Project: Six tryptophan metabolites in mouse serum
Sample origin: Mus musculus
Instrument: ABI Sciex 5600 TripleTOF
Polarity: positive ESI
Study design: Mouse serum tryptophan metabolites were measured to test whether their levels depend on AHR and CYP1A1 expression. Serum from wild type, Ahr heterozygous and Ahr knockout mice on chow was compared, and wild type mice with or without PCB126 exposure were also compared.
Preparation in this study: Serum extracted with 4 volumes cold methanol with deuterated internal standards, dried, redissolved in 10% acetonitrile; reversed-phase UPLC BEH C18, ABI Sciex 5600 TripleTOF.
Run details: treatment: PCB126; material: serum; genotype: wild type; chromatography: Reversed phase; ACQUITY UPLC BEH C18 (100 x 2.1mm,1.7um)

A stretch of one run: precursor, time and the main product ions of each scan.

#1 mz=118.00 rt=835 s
{"mz": [76.9333,61.9264,59.9302,59.0730,58.0645],
 "abundance": [18,20,9,17,100]}

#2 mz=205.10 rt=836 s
{"mz": [145.0993,133.0992,123.0788,119.0860],
 "abundance": [11,3,100,6]}

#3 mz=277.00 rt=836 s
{"mz": [119.0906,93.0757,86.0945,77.0404],
 "abundance": [100,44,21,60]}

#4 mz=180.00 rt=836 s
{"mz": [180.1070],
 "abundance": [100]}

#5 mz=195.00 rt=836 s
{"mz": [167.0730,149.0583,148.9639,139.1077,136.0490,123.0791,121.0289,95.0587,95.0475,77.0370],
 "abundance": [74,75,7,19,13,12,48,16,100,92]}

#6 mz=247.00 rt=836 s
{"mz": [115.0769],
 "abundance": [100]}

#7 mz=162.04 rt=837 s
{"mz": [116.0696,73.0355,73.0270,70.0654],
 "abundance": [100,16,92,52]}

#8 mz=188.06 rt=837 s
{"mz": [101.9525],
 "abundance": [100]}

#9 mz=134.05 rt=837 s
{"mz": [64.9262],
 "abundance": [100]}

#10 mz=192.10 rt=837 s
{"mz": [192.0833],
 "abundance": [100]}

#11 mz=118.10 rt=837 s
{"mz": [76.9313,59.9270,59.0739,58.0644],
 "abundance": [40,10,15,100]}

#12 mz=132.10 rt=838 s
{"mz": [73.9397,62.9288],
 "abundance": [29,100]}

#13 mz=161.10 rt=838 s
{"mz": [161.1008,133.0994,91.0582,77.0343,55.0547],
 "abundance": [100,45,38,35,10]}

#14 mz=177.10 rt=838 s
{"mz": [149.0227],
 "abundance": [100]}

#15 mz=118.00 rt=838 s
{"mz": [59.9319,59.0721,58.0659,55.9300],
 "abundance": [12,24,100,16]}

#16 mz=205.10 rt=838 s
{"mz": [172.1260,149.0227,131.0473,123.0794,91.0542],
 "abundance": [17,16,5,100,6]}

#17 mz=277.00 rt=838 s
{"mz": [173.1330],
 "abundance": [100]}

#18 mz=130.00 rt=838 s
{"mz": [59.9304],
 "abundance": [100]}

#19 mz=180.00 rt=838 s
{"mz": [67.0543],
 "abundance": [100]}

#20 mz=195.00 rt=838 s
{"mz": [167.0700,163.0706,149.0632,149.0525,123.0762,121.0268,95.0520,95.0479,77.0390,65.0392],
 "abundance": [100,97,18,53,40,24,51,11,45,18]}

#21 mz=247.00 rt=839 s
{"mz": [135.1189],
 "abundance": [100]}

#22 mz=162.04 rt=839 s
{"mz": [132.0786,116.0666,88.0775,73.0288,70.0629],
 "abundance": [4,67,7,100,6]}

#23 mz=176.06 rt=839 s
{"mz": [134.0970],
 "abundance": [100]}

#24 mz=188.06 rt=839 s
{"mz": [60.9275],
 "abundance": [100]}

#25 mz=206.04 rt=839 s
{"mz": [124.0852],
 "abundance": [100]}

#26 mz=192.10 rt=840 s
{"mz": [67.0550],
 "abundance": [100]}

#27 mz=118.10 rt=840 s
{"mz": [76.9308,59.9299,59.0743,58.0657,57.9342],
 "abundance": [6,16,25,100,5]}

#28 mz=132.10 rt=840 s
{"mz": [103.9575,103.9503,63.9285,62.9288,61.9292],
 "abundance": [7,49,11,100,16]}

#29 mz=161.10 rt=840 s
{"mz": [161.1022,133.0603,128.0598,119.0884,105.0701,67.0570],
 "abundance": [100,6,12,6,26,8]}

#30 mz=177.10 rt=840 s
{"mz": [149.1002,149.0242,101.0604,94.9005,91.0476,55.0561],
 "abundance": [17,100,55,40,13,41]}
